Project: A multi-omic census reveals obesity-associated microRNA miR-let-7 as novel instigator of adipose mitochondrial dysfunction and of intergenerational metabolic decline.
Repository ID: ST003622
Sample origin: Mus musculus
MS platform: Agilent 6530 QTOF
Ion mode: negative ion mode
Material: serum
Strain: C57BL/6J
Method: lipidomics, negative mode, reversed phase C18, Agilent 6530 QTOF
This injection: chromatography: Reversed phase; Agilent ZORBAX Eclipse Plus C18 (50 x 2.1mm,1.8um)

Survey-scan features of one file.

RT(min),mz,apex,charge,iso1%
2.32,362.196,1.2e3,-,-
2.32,283.034,1.1e3,-,-
2.32,218.932,1.4e3,-,-
2.34,306.026,1.9e3,-,-
2.35,383.220,1.6e3,-,-
2.35,146.975,1.2e3,-,-
2.35,500.171,1.2e3,-,-
2.35,709.018,1.2e3,-,-
2.36,233.026,1.8e3,-,-
2.36,195.087,1.4e3,-,-
2.36,430.154,1.2e3,-,-
2.37,372.310,1.1e3,-,-
2.37,555.336,1.1e3,-,-
2.37,265.213,2.1e3,-,-
2.37,221.012,1.3e3,-,-
2.39,523.235,1.4e3,-,-
2.40,553.424,2.0e3,1,40
2.40,403.124,1.2e3,-,-
2.41,553.419,1.7e3,1,46
2.41,635.423,1.5e3,-,-
2.41,717.425,1.1e3,-,-
2.42,340.125,1.6e3,-,-
2.42,658.219,1.4e3,-,-
2.42,171.097,1.4e3,-,-
2.42,423.141,1.2e3,-,-
2.42,477.239,1.7e3,-,-
2.42,595.340,1.3e3,-,-
2.42,1051.634,1.1e3,1,59
2.42,1046.625,1.1e3,-,-
2.43,447.231,1.9e3,-,-
2.43,969.634,1.8e3,1,58
2.43,577.316,1.8e3,-,-
2.43,963.614,1.6e3,1,56
2.43,336.372,1.5e3,-,-
2.43,523.242,1.4e3,-,-
2.43,393.181,1.4e3,-,-
2.43,420.206,1.4e3,-,-
2.43,733.202,1.2e3,-,-
2.43,671.430,1.1e3,-,-
2.43,939.438,1.1e3,-,-
2.44,433.199,2.7e3,1,32
2.44,605.409,2.5e3,-,-
2.44,805.629,2.3e3,1,60
2.44,887.630,2.0e3,1,63
2.44,395.238,1.8e3,-,-
2.44,933.423,1.7e3,1,46
2.44,255.354,1.3e3,-,-
2.44,601.277,1.2e3,-,-
2.44,651.201,1.1e3,-,-
2.45,471.195,2.9e3,1,29
2.45,1174.220,2.2e3,1,44
2.45,857.437,2.1e3,1,43
2.45,403.204,1.8e3,-,-
2.45,629.313,1.6e3,-,-
2.45,515.201,1.5e3,-,-
2.45,881.616,1.4e3,1,68
2.45,325.212,1.3e3,-,-
2.45,1015.424,1.1e3,-,-
2.46,349.206,2.8e3,-,-
2.46,663.231,2.5e3,-,-
2.46,639.402,2.3e3,1,63
2.46,741.506,1.8e3,1,61
2.46,594.349,1.8e3,-,-
2.46,352.207,1.8e3,-,-
2.46,1045.621,1.6e3,-,-
2.46,282.252,1.2e3,-,-
2.47,550.284,2.2e3,1,43
2.47,739.218,2.1e3,-,-
2.47,553.198,1.4e3,-,-
2.47,485.211,1.4e3,-,-
2.47,429.177,1.4e3,-,-
2.47,523.253,1.3e3,-,-
2.47,391.256,2.3e3,-,-
2.47,155.001,1.9e3,-,-
2.48,397.226,2.3e3,-,-
2.49,253.036,1.2e3,-,-
2.50,291.198,1.7e3,-,-
2.50,441.247,1.4e3,-,-
2.50,745.234,1.2e3,-,-
2.51,209.004,1.1e3,-,-
2.51,358.996,1.1e3,-,-
2.52,655.420,2.6e3,1,44
2.52,352.214,1.3e3,-,-
2.52,335.035,1.1e3,-,-
2.52,291.007,1.8e3,-,-
2.53,225.007,1.9e3,-,-
2.53,422.142,1.8e3,-,-
2.53,305.212,1.7e3,-,-
2.54,197.048,1.7e3,-,-
2.54,221.013,1.3e3,-,-
2.54,269.244,1.3e3,-,-
2.55,431.174,1.2e3,-,-
2.56,703.004,1.1e3,-,-
2.56,134.865,1.3e3,-,-
2.56,218.931,1.1e3,-,-
2.56,283.031,1.1e3,-,-
2.56,391.263,1.0e3,-,-
2.57,785.003,1.1e3,-,-
2.58,218.934,1.4e3,-,-
2.58,266.149,1.0e3,-,-
2.59,146.971,1.3e3,-,-
2.59,195.085,1.3e3,-,-
2.60,113.072,2.7e3,-,-
2.60,101.934,1.1e3,-,-
2.61,233.028,1.5e3,-,-
2.62,159.977,2.6e3,-,-
2.62,381.231,1.1e3,-,-
2.63,323.219,2.9e3,1,23
2.63,405.221,1.5e3,-,-
2.64,448.176,1.4e3,-,-
2.64,709.020,1.3e3,-,-
2.65,627.018,1.9e3,-,-
2.66,216.934,1.4e3,-,-
2.66,158.938,1.5e3,-,-
2.66,752.511,1.1e3,-,-
2.69,479.318,1.9e3,1,35
2.70,423.148,1.8e3,-,-
2.70,671.265,1.8e3,1,40
2.70,130.944,1.5e3,-,-
2.70,219.005,1.3e3,-,-
2.70,146.971,1.1e3,-,-
2.71,551.031,1.9e3,-,-
2.71,155.001,1.4e3,-,-
2.72,735.500,1.6e3,-,-
2.73,217.120,1.8e3,-,-
2.73,441.247,1.5e3,-,-
2.73,339.201,1.1e3,-,-
2.74,778.524,1.1e3,-,-
2.75,734.501,2.7e3,-,-
2.75,441.254,1.5e3,-,-
2.76,277.202,1.9e3,-,-
2.76,523.364,1.2e3,-,-
2.76,511.225,1.6e3,-,-
2.76,771.249,1.4e3,-,-
2.76,847.239,1.3e3,-,-
2.76,459.290,1.1e3,-,-
2.77,689.248,2.7e3,-,-
2.77,429.222,2.0e3,-,-
2.77,503.253,1.9e3,-,-
2.77,579.215,1.5e3,-,-
2.78,903.452,2.9e3,1,54
2.78,375.218,2.5e3,-,-
2.78,909.468,2.4e3,-,-
2.78,473.257,2.2e3,-,-
2.78,621.359,1.8e3,-,-
2.78,677.216,1.1e3,-,-
2.78,991.478,1.1e3,1,64
2.79,421.250,2.8e3,1,36
2.79,620.365,2.7e3,-,-
2.79,365.214,2.2e3,-,-
2.79,959.660,1.8e3,-,-
2.79,339.195,1.7e3,-,-
2.79,765.233,1.7e3,-,-
2.79,1013.676,1.5e3,1,65
2.79,597.420,1.3e3,-,-
2.79,761.439,1.1e3,-,-
2.80,1047.679,2.4e3,1,62
2.80,677.450,2.1e3,1,53
2.80,679.434,1.8e3,1,55
2.80,1041.669,1.7e3,1,65
2.80,931.676,1.6e3,1,70
2.80,541.218,1.6e3,1,41
2.80,555.254,1.4e3,-,-
2.80,433.330,1.2e3,-,-
2.80,1129.686,1.2e3,-,-
2.80,690.249,1.0e3,-,-
2.80,573.241,2.8e3,1,44
2.80,608.247,2.1e3,-,-
2.80,328.382,2.1e3,-,-
2.80,412.208,1.9e3,-,-
2.80,875.468,1.7e3,1,48
2.80,1123.669,1.4e3,1,77
2.80,1038.737,1.3e3,1,64
2.80,545.208,1.2e3,-,-
2.81,463.208,2.9e3,-,-
2.81,439.231,2.6e3,-,-
2.81,412.213,2.2e3,1,41
2.81,277.198,1.7e3,-,-
2.81,907.674,1.3e3,-,-
2.81,787.444,1.3e3,-,-
2.81,392.246,1.3e3,-,-
2.82,735.458,1.6e3,-,-
2.82,851.467,1.4e3,1,51
2.82,763.443,1.1e3,1,58
2.83,461.219,1.8e3,-,-
2.83,401.211,1.8e3,-,-
2.83,543.221,1.2e3,-,-
2.83,692.414,1.1e3,-,-
2.84,631.241,1.3e3,-,-
2.85,339.202,1.4e3,-,-
2.85,155.005,1.3e3,-,-
2.85,297.243,1.3e3,-,-
2.85,311.173,1.2e3,-,-
2.85,397.225,1.9e3,-,-
2.85,729.457,1.3e3,1,54
2.85,283.032,1.3e3,-,-
2.86,335.221,2.1e3,-,-
2.86,294.180,1.2e3,-,-
2.86,269.089,1.0e3,-,-
2.88,431.234,2.0e3,-,-
